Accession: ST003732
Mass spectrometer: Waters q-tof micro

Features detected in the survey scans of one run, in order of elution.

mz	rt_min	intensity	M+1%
552.504	4.92	1.5e3	-
806.509	4.92	5.1e3	42
812.527	4.92	3.1e3	-
714.533	4.92	2.3e3	-
783.617	4.92	1.7e3	-
109.946	4.92	1.4e3	-
777.606	4.92	2.8e3	-
841.630	4.93	1.8e3	-
842.597	4.93	1.4e3	-
722.549	4.93	2.3e3	-
764.607	4.94	1.4e3	-
688.528	4.94	7.1e3	49
826.630	4.94	2.2e3	-
784.564	4.94	1.8e3	-
706.576	4.94	1.4e3	-
714.544	4.95	2.8e3	39
751.593	4.95	4.6e3	-
763.524	4.95	2.0e3	-
818.605	4.96	9.2e3	48
802.579	4.96	5.9e3	42
710.592	4.96	3.2e3	45
782.504	4.96	2.5e3	78
756.489	4.96	2.4e3	-
788.511	4.96	1.6e3	-
728.558	4.96	4.2e3	-
764.536	4.96	2.2e3	-
846.606	4.96	1.7e3	-
728.603	4.96	4.7e3	44
917.614	4.96	2.5e3	-
657.582	4.97	6.4e3	49
784.621	4.97	4.8e3	-
802.558	4.97	2.5e3	37
313.274	4.97	2.1e3	-
762.521	4.97	2.1e3	-
339.289	4.97	1.4e3	-
658.542	4.97	5.3e3	47
858.597	4.97	4.4e3	60
537.535	4.97	4.0e3	-
635.539	4.97	3.9e3	46
844.623	4.97	2.3e3	36
934.635	4.97	1.5e3	75
560.506	4.97	1.5e3	-
729.559	4.97	1.5e3	-
684.556	4.98	4.7e3	44
392.296	4.98	2.5e3	-
508.280	4.98	1.6e3	-
392.291	4.98	2.2e3	30
781.575	4.98	2.2e3	-
490.495	4.98	1.8e3	-
876.580	4.98	1.4e3	-
846.632	4.98	4.3e3	66
800.543	4.99	5.0e3	72
842.604	4.99	3.1e3	38
736.569	4.99	2.4e3	-
535.526	4.99	2.3e3	-
806.573	4.99	5.9e3	37
816.593	4.99	4.5e3	52
784.589	4.99	3.5e3	-
546.526	5.00	2.4e3	-
851.620	5.00	2.3e3	-
630.549	5.00	1.4e3	-
547.521	5.00	1.4e3	-
807.568	5.00	2.8e3	-
637.554	5.00	2.8e3	46
876.649	5.00	2.4e3	52
512.314	5.00	9.5e3	34
733.610	5.00	4.3e3	-
578.489	5.00	4.2e3	-
783.618	5.00	2.4e3	-
390.276	5.00	2.0e3	-
1080.051	5.00	2.0e3	-
364.262	5.01	1.0e4	-
389.306	5.01	6.8e3	-
816.578	5.01	4.7e3	50
850.571	5.01	4.6e3	54
870.668	5.01	1.7e3	-
579.528	5.01	1.6e3	-
522.525	5.01	1.0e4	-
1081.064	5.01	2.6e3	-
801.542	5.01	1.4e3	-
579.493	5.02	1.4e3	-
774.761	5.02	1.4e3	-
742.570	5.03	1.9e3	-
733.581	5.03	1.8e3	-
842.641	5.03	1.4e3	-
811.612	5.04	1.4e3	-
741.553	5.04	8.5e3	-
809.628	5.04	2.1e3	-
762.519	5.04	1.5e3	-
788.537	5.04	2.3e3	-
786.529	5.04	2.0e3	-
836.542	5.04	1.5e3	50
860.615	5.05	1.1e4	54
758.602	5.05	4.1e3	-
817.574	5.05	1.7e3	-
811.671	5.05	1.7e3	-
810.615	5.05	3.4e3	-
804.600	5.05	2.9e3	-
842.575	5.05	2.8e3	-
808.578	5.05	5.2e3	-
746.537	5.05	4.3e3	-
798.595	5.06	7.3e3	-
812.539	5.06	4.7e3	54
810.593	5.06	3.0e3	-
876.584	5.06	2.1e3	-
841.580	5.06	2.0e3	-
585.524	5.06	1.7e3	57
846.605	5.06	3.6e3	71
793.568	5.06	3.0e3	-
864.564	5.06	2.8e3	40
762.526	5.06	1.5e3	64
789.544	5.06	1.4e3	-
848.652	5.07	6.5e3	58
552.548	5.07	3.4e3	-
862.613	5.07	1.5e3	-
815.549	5.07	1.4e3	-
804.651	5.07	2.3e3	-
735.563	5.07	1.6e3	-
1155.384	5.07	1.4e3	136
888.649	5.08	8.2e3	58
759.563	5.08	2.2e3	-
890.682	5.08	1.4e3	-
836.576	5.08	5.7e3	-
840.574	5.08	3.3e3	-
764.559	5.08	2.9e3	-
706.541	5.08	2.6e3	34
793.552	5.08	1.5e3	-
789.605	5.08	1.4e3	-
844.619	5.09	5.9e3	48
766.587	5.09	3.0e3	-
1141.891	5.09	2.9e3	77
747.114	5.09	3.4e3	-
803.632	5.09	2.8e3	-
810.570	5.09	2.4e3	-
747.260	5.09	2.4e3	54
765.572	5.09	1.8e3	-
777.552	5.09	1.5e3	-
747.904	5.09	1.4e3	73
818.602	5.10	8.7e3	53
763.602	5.10	1.6e3	56
810.636	5.10	6.5e3	47
516.514	5.10	6.2e3	31
1126.049	5.10	4.8e3	75
1141.387	5.10	2.0e3	-
811.571	5.10	1.6e3	-
613.559	5.10	1.6e3	-
747.528	5.10	1.5e3	-
1128.880	5.11	3.5e3	92
590.492	5.11	2.0e3	-
613.551	5.11	1.8e3	-
751.641	5.11	1.7e3	-
740.571	5.11	1.6e3	-
721.023	5.11	9.6e3	-
816.557	5.11	8.3e3	41
1115.366	5.11	1.8e3	139
746.386	5.11	1.4e3	-
575.520	5.12	5.2e3	-
817.554	5.12	5.0e3	-
653.551	5.12	4.2e3	41
1128.377	5.12	2.6e3	-
811.560	5.12	1.4e3	-
862.629	5.12	7.3e3	49
824.629	5.12	4.6e3	-
746.668	5.13	6.2e3	-
836.565	5.13	4.8e3	-
914.666	5.13	1.9e3	-
836.610	5.13	1.7e3	-
747.762	5.13	1.7e3	-
803.623	5.13	1.4e3	-
827.636	5.14	1.2e4	34
804.590	5.14	1.2e4	48
745.559	5.14	1.2e4	-
785.569	5.14	5.2e3	-
814.550	5.15	2.3e3	53
629.551	5.15	1.1e4	47
800.550	5.15	9.0e3	66
718.538	5.15	5.2e3	62
876.587	5.15	4.1e3	44
842.639	5.15	3.2e3	-
928.601	5.15	1.6e3	55
783.561	5.15	2.9e3	-
643.529	5.15	2.9e3	50
746.532	5.15	2.3e3	-
510.297	5.15	1.5e3	-
808.519	5.15	1.4e3	59
815.638	5.16	1.4e3	-
808.591	5.16	6.3e3	58
637.555	5.16	4.3e3	48
635.546	5.16	3.4e3	-
665.513	5.16	2.4e3	-
890.664	5.16	1.2e4	70
392.293	5.16	8.0e3	25
484.282	5.16	5.0e3	-
617.528	5.16	3.2e3	-
660.555	5.17	1.1e4	46
611.541	5.17	7.3e3	55
818.570	5.17	4.4e3	-
686.569	5.17	3.8e3	41
361.275	5.17	3.3e3	30
639.497	5.17	1.9e3	-
